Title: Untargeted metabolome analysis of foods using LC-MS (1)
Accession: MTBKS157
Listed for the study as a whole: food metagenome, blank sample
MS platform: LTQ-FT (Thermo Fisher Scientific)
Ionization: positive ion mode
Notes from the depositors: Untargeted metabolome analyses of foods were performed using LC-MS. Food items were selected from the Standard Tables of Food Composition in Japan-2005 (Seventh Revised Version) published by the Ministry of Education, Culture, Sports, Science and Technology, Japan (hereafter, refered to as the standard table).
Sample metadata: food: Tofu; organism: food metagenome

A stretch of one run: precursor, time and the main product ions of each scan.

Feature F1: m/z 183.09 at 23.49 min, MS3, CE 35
166.045	100.00
164.965	15.38
137.014	13.22
136.040	3.51

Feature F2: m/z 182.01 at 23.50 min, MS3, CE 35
165.009	100.00
135.934	9.21

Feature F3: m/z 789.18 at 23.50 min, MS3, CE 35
780.176	100.00
771.607	22.61
766.932	6.26
757.721	14.34
754.458	7.75
749.140	5.95
745.620	21.84
736.629	35.30
731.923	20.62
722.323	24.34
719.420	7.41
717.079	12.28
680.977	19.52
676.907	9.97
663.685	7.16
658.949	6.76
616.445	13.28
608.531	12.66

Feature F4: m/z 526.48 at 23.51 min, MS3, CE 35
518.292	32.89
514.240	48.63
509.240	100.00
456.482	35.96
442.481	56.40
303.611	15.61
188.046	16.97

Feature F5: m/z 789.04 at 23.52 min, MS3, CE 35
781.033	28.61
779.832	100.00
772.487	51.32
771.376	74.71
767.723	67.53
763.324	29.93
754.755	23.86
741.145	39.11
728.421	31.18
711.032	41.14
670.165	25.68
653.259	18.52
643.118	19.42
617.085	46.97
599.482	22.38
541.549	19.40
503.332	24.43
436.501	27.76

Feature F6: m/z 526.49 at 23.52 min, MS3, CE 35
514.798	82.47
511.671	100.00
505.125	12.11
485.901	12.17
477.224	10.62
473.988	49.61
456.295	16.53
226.163	24.05

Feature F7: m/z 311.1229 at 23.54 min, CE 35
294.141	7.53
293.087	2.59
248.156	1.67
181.985	100.00
165.047	18.73
136.077	5.54

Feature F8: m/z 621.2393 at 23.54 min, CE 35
589.756	29.74
585.963	26.17
584.662	78.03
548.740	8.95
470.533	13.31
397.048	3.98
346.216	6.59
325.081	7.13
311.255	100.00
220.182	9.61

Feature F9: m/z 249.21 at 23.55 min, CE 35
239.952	4.57
231.114	31.84
218.040	1.74
208.978	1.20
203.191	8.80
193.039	2.61
190.908	1.04
187.171	1.36
176.149	1.19
174.934	6.63
172.971	100.00
132.883	2.30
116.901	2.65
114.921	19.13
100.965	2.66

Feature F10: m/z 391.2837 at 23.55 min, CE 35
350.789	46.29
346.168	30.57
331.996	16.50
327.951	75.44
326.407	47.14
288.984	14.01
279.754	78.56
278.903	35.01
270.755	14.49
260.947	32.47
245.238	53.56
168.154	18.71
150.031	14.48
149.067	100.00

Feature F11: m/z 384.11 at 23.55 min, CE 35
366.250	1.77
361.308	1.72
286.195	1.36
269.314	1.93
268.304	2.29
252.103	100.00
243.000	2.46
234.143	1.06
188.123	1.80
136.045	2.42

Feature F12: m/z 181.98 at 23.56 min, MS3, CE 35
164.957	100.00
136.016	16.49

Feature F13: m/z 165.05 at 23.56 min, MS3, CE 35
146.976	100.00
123.048	23.22
119.045	21.08

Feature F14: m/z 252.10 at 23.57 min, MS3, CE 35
234.128	100.00
205.992	41.38
192.029	13.68
188.127	1.25
161.969	14.28
136.043	10.77
106.782	2.06

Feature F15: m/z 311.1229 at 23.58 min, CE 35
294.201	7.99
293.165	2.23
248.081	1.40
181.988	100.00
164.925	16.69
136.036	4.33

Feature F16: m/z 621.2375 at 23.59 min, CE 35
606.130	36.82
591.574	46.75
585.131	78.42
532.702	49.02
524.750	32.91
522.948	11.33
476.771	32.37
310.967	100.00

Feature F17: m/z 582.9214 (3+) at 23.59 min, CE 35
802.055	2.37
801.432	2.28
800.818	8.13
792.221	5.99
746.532	5.18
745.627	100.00
736.742	2.94
649.948	19.98
641.101	2.76
633.471	6.56
632.846	12.99
571.281	29.27
561.683	4.45
559.552	2.15
530.412	2.34
497.488	74.32
491.518	4.85
431.406	9.14

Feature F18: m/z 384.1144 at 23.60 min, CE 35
338.973	1.20
267.990	5.11
252.057	100.00
231.271	1.24

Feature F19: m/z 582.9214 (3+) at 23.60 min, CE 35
801.633	9.44
800.889	5.64
756.970	6.79
750.847	4.87
746.597	23.69
745.733	100.00
633.366	9.56
624.087	4.68
574.919	8.93
573.506	7.19
572.131	4.64
571.351	33.42
567.767	9.38
561.985	7.54
530.352	10.55
497.457	58.74
465.741	4.64
431.331	7.67

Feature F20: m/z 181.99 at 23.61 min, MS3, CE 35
164.979	100.00
136.051	14.81

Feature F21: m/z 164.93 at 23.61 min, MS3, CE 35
146.989	100.00
122.994	19.12
118.965	15.54

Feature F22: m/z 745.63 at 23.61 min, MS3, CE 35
738.124	12.37
736.662	86.96
728.984	12.26
728.115	100.00
713.501	19.95
706.627	20.34
700.008	13.31
696.944	18.95
682.117	28.42
681.465	23.25
680.000	20.48
672.333	30.86
667.487	35.06
637.232	12.12
633.100	33.15
629.983	17.20
572.999	17.58
304.963	13.72

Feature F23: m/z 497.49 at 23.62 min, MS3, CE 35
486.041	100.00
482.281	30.40
479.859	24.41
470.410	6.52
467.559	16.20
465.377	7.81
454.647	37.06
441.405	4.48
439.527	8.05
431.421	20.31
420.569	21.07
415.284	17.77
399.868	8.43
395.891	11.11
343.105	8.98
303.353	5.22
252.097	8.27
226.208	12.21

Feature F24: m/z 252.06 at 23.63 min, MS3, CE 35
234.060	100.00
206.077	57.18
192.106	15.53
188.025	5.64
162.073	25.93
136.060	17.87

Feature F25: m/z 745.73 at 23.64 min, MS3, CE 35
737.368	66.21
736.440	100.00
731.497	13.95
728.568	22.39
727.872	79.79
723.044	22.17
719.152	44.90
715.542	22.85
688.642	31.88
681.578	49.41
679.229	14.25
678.421	14.98
672.960	25.20
663.658	22.72
659.171	13.90
637.656	22.49
629.224	25.05
537.307	23.05

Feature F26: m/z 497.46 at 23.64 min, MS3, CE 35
487.276	4.62
486.670	17.98
485.985	100.00
472.428	4.47
459.177	14.90
456.978	9.08
454.626	6.62
451.295	14.50
449.447	8.65
432.231	2.91
420.026	15.22
416.400	17.76
414.239	12.23
309.531	10.81
285.479	8.40
226.048	9.25
214.714	14.20
201.026	4.15

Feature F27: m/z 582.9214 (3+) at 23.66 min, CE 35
800.952	5.56
791.819	7.65
745.640	98.19
737.218	3.13
692.839	4.14
650.414	11.91
649.687	8.66
636.702	2.35
635.768	2.76
633.035	17.41
618.252	2.41
571.307	39.28
567.623	2.69
547.599	2.90
497.513	100.00
491.583	4.05
431.363	14.03
239.994	4.69

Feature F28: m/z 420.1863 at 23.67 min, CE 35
413.681	52.64
412.359	7.40
402.260	100.00
395.737	31.52
388.414	32.45
384.421	19.06
378.864	23.89
361.233	7.65
358.315	35.08
295.220	11.33
290.899	10.17
289.056	6.66
277.315	23.24
269.049	16.30
228.136	12.34
207.090	6.67
194.938	10.86
136.002	10.46

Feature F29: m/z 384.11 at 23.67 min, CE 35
360.103	2.05
338.688	6.98
323.035	2.33
287.269	1.57
285.993	2.63
269.246	1.99
268.152	13.81
252.155	100.00

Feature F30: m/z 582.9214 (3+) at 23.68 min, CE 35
1734.771	3.41
801.739	3.43
792.150	6.95
747.210	3.71
746.563	18.87
745.616	100.00
736.912	8.65
735.443	3.16
715.631	4.17
650.046	13.87
633.200	12.37
573.519	3.83
571.803	5.10
571.160	35.45
498.128	7.66
497.457	70.65
465.050	3.19
239.959	8.50

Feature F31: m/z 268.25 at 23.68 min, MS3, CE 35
252.180	5.07
212.028	100.00
184.076	1.24

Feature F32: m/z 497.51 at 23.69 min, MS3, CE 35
488.295	8.93
487.058	25.20
485.793	100.00
482.248	44.82
479.975	3.89
477.613	16.43
476.738	30.27
464.971	39.14
455.169	30.32
451.297	5.47
449.880	18.80
448.731	33.81
441.060	16.03
436.579	11.03
431.156	9.71
357.243	17.60
327.093	7.04
309.189	3.78

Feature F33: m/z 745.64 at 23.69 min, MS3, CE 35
736.642	100.00
731.764	27.91
729.049	21.03
702.180	23.39
689.506	3.77
688.195	38.84
681.784	38.84
679.398	11.36
672.657	40.75
638.140	13.67
637.516	12.85
632.914	12.66
619.196	10.19
591.560	10.97
501.844	17.85
477.716	24.32
395.304	4.75
268.496	5.64

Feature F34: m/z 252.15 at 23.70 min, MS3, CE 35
235.193	1.43
234.125	100.00
206.066	53.81
192.125	8.26
188.155	4.09
162.102	22.66
135.930	15.98

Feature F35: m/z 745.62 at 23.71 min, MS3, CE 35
737.557	80.37
731.569	56.54
728.233	100.00
717.078	15.62
714.981	15.61
712.627	20.57
697.229	25.81
688.892	31.25
681.380	44.43
679.545	29.37
673.060	64.45
658.547	21.31
633.207	35.91
628.433	34.11
615.023	56.10
589.404	15.92
558.982	15.23
557.360	17.90

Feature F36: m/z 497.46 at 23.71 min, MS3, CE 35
485.415	76.76
477.098	37.04
467.827	100.00
376.877	61.52
226.193	20.21

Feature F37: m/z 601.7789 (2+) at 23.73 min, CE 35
968.636	5.46
960.405	27.93
864.669	4.41
736.528	13.16
735.517	100.00
701.471	7.68
593.255	18.79
592.133	4.02
584.873	6.79
580.927	5.24
557.061	5.13
545.133	23.22
536.478	6.98
530.915	4.33
469.306	6.07
468.368	46.17
451.379	4.82
226.193	4.74

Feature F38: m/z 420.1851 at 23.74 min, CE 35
413.697	55.96
402.714	30.69
384.328	65.77
383.341	100.00
380.975	24.49
377.857	25.66
372.333	18.95
342.200	17.03
338.116	20.97
331.151	29.32
318.392	34.20
291.154	75.44
276.215	38.94
275.023	44.17
274.267	69.78
267.784	86.62
246.236	22.58
221.885	71.58

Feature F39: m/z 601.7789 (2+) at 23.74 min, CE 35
969.715	5.10
968.465	8.55
962.512	4.81
961.568	7.76
960.588	11.41
736.554	30.25
735.480	100.00
730.371	6.24
718.435	6.81
692.509	9.41
593.213	15.34
584.211	10.22
577.914	9.66
545.191	22.94
481.030	5.12
469.412	28.59
468.306	45.56
417.352	5.07

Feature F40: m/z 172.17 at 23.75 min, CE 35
162.864	3.39
154.141	18.27
148.808	12.84
139.900	2.93
131.936	5.51
130.933	100.00
126.017	7.75
112.961	2.22
86.038	2.92

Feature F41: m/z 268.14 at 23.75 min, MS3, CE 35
252.224	2.42
212.061	100.00

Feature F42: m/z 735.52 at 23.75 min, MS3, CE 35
719.425	10.44
718.486	17.65
717.401	31.25
708.418	13.11
707.486	100.00
700.545	15.15
691.544	10.75
683.630	7.20
670.400	6.76
624.449	30.18
608.390	8.85
607.478	41.04
579.422	18.01
571.238	4.48
544.118	5.91
481.250	4.10
478.342	6.41
435.298	8.43

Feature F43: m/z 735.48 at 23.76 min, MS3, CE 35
718.442	29.00
717.437	20.68
707.492	100.00
705.536	12.30
700.408	4.02
691.717	3.28
687.304	2.78
631.619	2.61
624.514	2.89
621.177	3.90
608.289	4.20
607.386	15.14
589.169	2.44
546.096	3.86
544.978	4.98
466.678	3.18
461.345	4.71
299.582	2.34

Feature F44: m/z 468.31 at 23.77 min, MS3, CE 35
451.452	52.88
450.609	23.52
381.479	3.51
371.254	21.75
354.166	23.65
336.420	5.76
278.005	5.78
243.161	2.76
226.069	100.00

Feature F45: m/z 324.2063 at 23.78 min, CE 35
268.141	100.00
212.109	1.82

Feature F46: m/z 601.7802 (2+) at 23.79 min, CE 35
960.786	21.81
960.120	3.73
736.528	39.58
735.498	100.00
593.113	24.16
584.975	3.76
579.333	4.35
554.008	5.36
545.769	3.69
545.073	37.30
536.060	13.59
527.342	8.10
525.805	7.35
473.429	5.06
469.439	10.69
468.358	66.41
371.136	6.43
337.204	6.96

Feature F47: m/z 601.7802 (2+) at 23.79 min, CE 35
961.468	15.33
960.645	11.83
737.453	5.47
736.514	29.88
735.470	100.00
730.214	4.63
718.569	3.75
593.336	22.63
585.212	4.57
584.284	20.29
545.544	6.05
544.807	20.73
536.250	11.26
527.370	7.67
489.510	6.82
485.333	4.13
469.398	13.29
468.278	70.56

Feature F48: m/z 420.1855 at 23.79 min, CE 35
402.325	100.00
379.387	64.84
374.182	13.57
289.075	16.22

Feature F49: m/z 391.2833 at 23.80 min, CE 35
382.662	15.34
374.015	39.62
347.318	6.89
335.362	11.68
319.055	20.09
290.053	6.11
279.878	100.00
278.894	34.59
263.289	8.25
261.110	59.28
259.284	4.28
232.975	4.46
229.215	10.55
167.977	35.96
166.997	69.38
150.003	44.29
149.039	60.11
120.953	12.26

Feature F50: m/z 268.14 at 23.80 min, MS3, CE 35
252.085	7.95
212.063	100.00

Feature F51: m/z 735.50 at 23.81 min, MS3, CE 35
719.145	19.48
718.093	62.50
717.115	14.28
708.497	18.29
707.560	100.00
701.641	6.13
700.566	6.23
691.786	9.08
690.263	9.32
665.328	5.87
624.597	7.26
614.155	5.15
607.533	54.44
579.311	15.43
565.273	16.49
534.635	6.41
484.363	22.84
478.258	29.96

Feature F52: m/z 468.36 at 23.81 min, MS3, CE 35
452.157	19.20
451.207	88.92
354.059	39.92
336.312	10.37
250.883	20.39
243.005	22.27
226.080	100.00
198.366	14.11

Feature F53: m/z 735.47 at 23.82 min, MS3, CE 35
718.376	17.99
717.508	24.40
708.320	5.89
707.439	100.00
705.259	5.03
701.558	6.12
700.366	6.09
690.357	11.10
687.488	10.99
675.277	4.90
666.613	5.41
624.537	8.73
608.294	5.66
607.356	27.34
579.349	6.20
501.077	3.59
461.048	4.43
428.168	4.35

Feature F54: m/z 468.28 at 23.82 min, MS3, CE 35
451.195	100.00
381.412	13.67
371.354	11.46
354.491	10.21
226.190	69.48

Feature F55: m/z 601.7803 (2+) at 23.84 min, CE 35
978.509	4.37
968.641	6.68
961.359	7.09
960.493	21.19
736.428	31.13
735.369	100.00
714.601	8.29
593.654	5.85
592.784	19.92
584.674	8.14
544.951	38.55
536.396	8.21
482.038	5.34
478.429	4.73
476.346	7.18
469.457	19.54
468.341	91.26
354.244	4.85

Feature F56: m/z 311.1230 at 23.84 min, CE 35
295.133	13.99
294.154	5.88
293.172	1.20
249.071	2.77
183.003	100.00
181.968	96.48
166.055	15.80
165.004	17.76
147.013	1.12
137.008	3.93
136.030	4.73

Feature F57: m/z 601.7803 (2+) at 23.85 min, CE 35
968.512	7.17
962.534	7.15
961.421	8.54
960.568	25.71
736.495	39.94
735.397	100.00
594.025	5.32
593.244	23.28
584.841	5.55
584.025	15.06
579.289	5.67
575.589	4.78
545.100	32.08
536.229	13.20
480.846	6.33
469.290	12.47
468.261	54.10
451.276	8.58

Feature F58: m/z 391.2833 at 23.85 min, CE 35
374.931	7.12
370.309	8.79
366.356	35.08
348.184	16.97
327.192	22.94
289.083	23.43
280.079	80.52
278.816	83.98
260.947	64.99
259.315	30.49
230.167	31.15
229.102	25.05
182.865	12.48
181.918	10.02
168.096	18.25
166.828	25.49
149.925	33.30
149.016	100.00

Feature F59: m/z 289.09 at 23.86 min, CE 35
271.937	5.22
271.176	13.59
270.200	1.25
268.002	2.96
261.025	2.02
259.314	1.40
256.215	2.64
248.139	1.82
246.856	4.41
226.970	2.97
225.183	6.44
219.132	1.57
189.039	2.49
170.988	6.32
126.928	100.00
104.095	1.73

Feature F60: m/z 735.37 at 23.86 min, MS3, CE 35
718.396	11.02
717.558	41.19
707.389	100.00
705.402	8.26
691.529	23.61
690.448	7.10
675.780	5.40
624.634	29.59
608.548	5.65
607.229	44.48
572.313	6.11
501.333	8.89
478.320	23.54
443.005	8.69
437.200	5.65
414.212	5.40
356.307	5.12
274.258	9.11

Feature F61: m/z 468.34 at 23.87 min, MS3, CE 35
451.240	34.11
449.973	3.60
371.393	3.61
355.432	1.70
354.215	41.21
337.496	4.06
243.146	10.88
234.190	8.39
226.013	100.00
225.114	5.45

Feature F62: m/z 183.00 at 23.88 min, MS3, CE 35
166.061	100.00
165.038	4.48
137.055	21.14
119.005	4.42

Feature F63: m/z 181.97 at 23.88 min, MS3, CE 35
165.014	100.00
136.048	17.88

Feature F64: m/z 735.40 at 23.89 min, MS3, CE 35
719.572	4.62
718.338	14.71
717.543	25.59
711.583	3.91
707.353	100.00
700.491	4.89
699.360	5.44
680.944	8.84
673.357	7.03
672.252	4.20
624.567	11.88
607.329	76.90
582.366	4.88
579.681	8.17
565.393	4.49
449.188	3.22
441.586	4.90
304.066	4.19

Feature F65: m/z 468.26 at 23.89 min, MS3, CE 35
451.313	54.10
433.467	2.70
387.500	4.25
371.129	8.97
354.180	52.73
243.199	2.97
226.036	100.00
218.292	13.84

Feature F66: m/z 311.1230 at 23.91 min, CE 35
295.196	14.86
294.081	4.85
276.324	1.12
249.188	1.59
183.065	100.00
182.081	73.63
166.039	18.87
164.998	10.57
137.128	2.76
136.135	3.47

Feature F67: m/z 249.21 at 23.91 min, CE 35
230.783	20.25
218.146	2.24
209.041	2.68
204.134	8.22
192.906	3.88
191.006	2.40
173.058	100.00
131.100	1.25
116.865	17.42
114.856	35.35

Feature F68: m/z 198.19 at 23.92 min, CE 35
180.074	51.07
156.969	34.45
139.146	22.27
135.123	23.05
120.919	54.10
113.982	44.41
111.081	34.11
107.006	49.88
100.113	24.46
96.929	56.45
94.977	38.01
92.959	100.00
84.915	19.74
84.105	16.99
82.962	64.65
80.910	50.24
79.066	12.16
66.985	10.32

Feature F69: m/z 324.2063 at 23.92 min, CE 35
309.173	1.14
308.172	1.74
307.095	2.22
269.274	100.00
268.238	25.83
212.975	3.42
196.076	2.36
162.995	1.02

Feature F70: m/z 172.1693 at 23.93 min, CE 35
163.122	12.16
154.881	24.76
154.089	26.32
136.066	4.56
130.970	100.00
129.111	9.48
125.832	14.39
113.935	5.13
112.053	17.05
99.994	13.31

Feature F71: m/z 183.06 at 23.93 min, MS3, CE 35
166.037	100.00
165.113	3.10
136.979	14.11

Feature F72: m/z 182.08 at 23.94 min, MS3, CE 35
165.007	100.00
136.051	11.18

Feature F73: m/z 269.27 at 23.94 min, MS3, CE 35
253.028	11.09
213.118	100.00
212.108	34.28
211.334	2.65

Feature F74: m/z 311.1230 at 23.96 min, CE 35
294.217	8.40
293.037	3.45
182.070	100.00
165.002	22.07
136.006	7.01
